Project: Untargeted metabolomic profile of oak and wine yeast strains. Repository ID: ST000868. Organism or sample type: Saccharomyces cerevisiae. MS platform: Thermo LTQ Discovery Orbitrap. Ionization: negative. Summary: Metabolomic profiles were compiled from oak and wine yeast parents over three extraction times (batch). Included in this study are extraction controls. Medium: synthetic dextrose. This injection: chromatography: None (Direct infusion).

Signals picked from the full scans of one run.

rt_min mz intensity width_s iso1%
0.35 656.410 3.3e5 3 -
0.35 656.319 2.5e5 3 -
0.35 656.461 1.9e5 2 -
0.35 164.086 1.2e5 2 -
0.36 163.949 1.1e5 5 -
0.36 163.978 7.8e4 3 -
0.36 72.871 7.1e4 5 -
0.36 326.581 6.9e4 7 -
0.37 72.849 6.9e4 8 -
0.37 195.685 5.2e4 4 -
0.38 163.898 1.1e5 4 -
0.38 163.925 1.0e5 7 -
0.38 72.840 7.6e4 2 -
0.38 163.876 7.3e4 5 -
0.38 72.856 7.1e4 7 -
0.38 72.839 6.9e4 2 -
0.38 87.304 3.2e4 15 -
0.39 655.528 2.0e5 3 -
0.39 163.934 1.0e5 4 -
0.39 163.903 8.0e4 2 -
0.39 163.945 7.8e4 9 -
0.39 72.846 7.6e4 6 -
0.39 72.861 7.1e4 4 -
0.39 72.859 6.9e4 6 -
0.39 72.837 5.9e4 2 -
0.39 163.911 9.4e4 2 -
0.39 163.938 8.0e4 7 -
0.39 163.929 7.8e4 12 -
0.39 72.852 7.6e4 2 -
0.39 72.868 5.7e4 8 -
0.39 72.851 5.4e4 2 -
0.39 163.864 4.4e4 3 -
0.39 72.834 2.8e4 5 -
0.40 655.774 2.9e5 5 -
0.40 163.957 7.6e4 4 -
0.40 72.847 5.7e4 8 -
0.40 699.732 4.0e4 10 -
0.40 655.134 4.0e4 4 -
0.41 656.076 3.9e5 4 -
0.41 679.573 5.5e4 4 -
